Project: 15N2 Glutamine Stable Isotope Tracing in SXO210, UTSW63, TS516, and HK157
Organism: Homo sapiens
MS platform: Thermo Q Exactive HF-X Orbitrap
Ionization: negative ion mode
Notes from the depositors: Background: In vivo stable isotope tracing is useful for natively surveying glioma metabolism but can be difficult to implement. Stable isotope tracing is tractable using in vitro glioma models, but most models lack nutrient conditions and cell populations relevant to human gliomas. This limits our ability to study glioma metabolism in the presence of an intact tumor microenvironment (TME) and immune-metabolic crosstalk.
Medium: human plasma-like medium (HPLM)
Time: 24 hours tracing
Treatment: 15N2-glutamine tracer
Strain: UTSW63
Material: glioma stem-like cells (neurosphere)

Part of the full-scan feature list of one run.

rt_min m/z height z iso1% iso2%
7.45 152.996 9.7e4 - - -
7.45 156.005 8.2e4 - - -
7.45 253.009 7.3e4 - - -
7.45 141.048 6.6e4 - - -
7.45 131.046 6.1e4 - - -
7.45 310.114 5.6e4 - - -
7.45 445.123 4.3e4 - - -
7.45 322.082 4.3e4 - - -
7.45 144.030 3.8e4 - - -
7.45 224.034 3.3e4 - - -
7.47 283.029 5.8e5 1 6 -
7.47 212.065 4.6e5 - - -
7.47 292.072 4.6e5 - - -
7.47 215.039 4.4e5 - - -
7.47 310.125 2.4e5 - - -
7.47 205.991 1.2e5 - - -
7.47 256.095 1.1e5 - - -
7.47 215.028 9.5e4 - - -
7.47 197.022 9.2e4 - - -
7.47 122.024 8.6e4 - - -
7.47 318.095 8.5e4 - - -
7.47 265.103 7.0e4 - - -
7.47 341.149 6.7e4 - - -
7.47 415.004 5.2e4 - - -
7.47 155.037 5.1e4 - - -
7.47 89.026 4.9e4 - - -
7.47 228.965 4.7e4 - - -
7.47 319.091 4.3e4 - - -
7.47 510.097 4.3e4 - - -
7.47 168.035 4.3e4 - - -
7.49 190.017 5.2e5 - - -
7.49 387.165 5.1e5 1 13 -
7.49 299.087 4.7e5 1 6 -
7.49 361.007 4.7e5 1 10 -
7.49 152.044 4.3e5 - - -
7.49 203.994 4.0e5 - - -
7.49 112.051 3.5e5 - - -
7.49 366.108 2.3e5 - - -
7.49 156.001 1.8e5 - - -
7.49 167.017 1.8e5 - - -
7.49 145.999 1.8e5 - - -
7.49 294.069 1.8e5 - - -
7.49 357.046 1.3e5 - - -
7.49 360.010 1.2e5 - - -
7.49 241.091 1.1e5 - - -
7.49 166.038 9.6e4 - - -
7.49 189.024 9.0e4 - - -
7.49 294.991 7.4e4 - - -
7.49 321.069 7.4e4 - - -
7.49 452.138 7.0e4 - - -
7.49 305.095 6.8e4 - - -
7.49 95.980 6.8e4 - - -
7.49 324.057 6.6e4 - - -
7.49 255.016 6.1e4 - - -
7.49 343.069 5.6e4 - - -
7.49 147.996 5.1e4 - - -
7.49 137.986 5.1e4 - - -
7.49 359.043 4.9e4 - - -
7.49 125.024 4.6e4 - - -
7.49 231.014 4.3e4 - - -
7.49 315.041 3.9e4 - - -
7.49 178.072 3.5e4 - - -
7.49 226.048 3.4e4 - - -
7.51 168.018 3.9e5 - - -
7.51 224.979 2.0e5 - - -
7.51 320.072 1.7e5 - - -
7.51 341.072 1.7e5 - - -
7.51 76.970 1.6e5 - - -
7.51 282.033 1.6e5 - - -
7.51 228.039 1.5e5 - - -
7.51 124.015 1.4e5 - - -
7.51 436.165 1.1e5 - - -
7.51 234.047 9.4e4 - - -
7.51 127.015 9.2e4 - - -
7.51 250.021 9.0e4 - - -
7.51 170.010 7.0e4 - - -
7.51 336.046 6.9e4 - - -
7.51 399.030 6.2e4 - - -
7.51 171.066 5.1e4 - - -
7.51 261.953 5.1e4 - - -
7.51 214.044 5.1e4 - - -
7.51 365.116 4.7e4 - - -
7.51 226.976 4.5e4 - - -
7.51 373.019 4.2e4 - - -
7.51 263.950 3.8e4 - - -
7.51 237.124 3.3e4 - - -
7.51 438.984 3.3e4 - - -
7.53 166.013 2.3e5 - - -
7.53 251.998 1.3e5 - - -
7.53 165.005 9.8e4 - - -
7.53 308.115 7.6e4 - - -
7.53 225.976 7.3e4 - - -
7.53 296.988 7.0e4 - - -
7.53 124.040 6.6e4 - - -
7.53 247.976 6.3e4 - - -
7.53 154.966 6.0e4 - - -
7.53 494.123 5.9e4 - - -
7.53 155.038 4.5e4 - - -
7.53 230.031 4.5e4 - - -
7.53 101.080 4.0e4 - - -
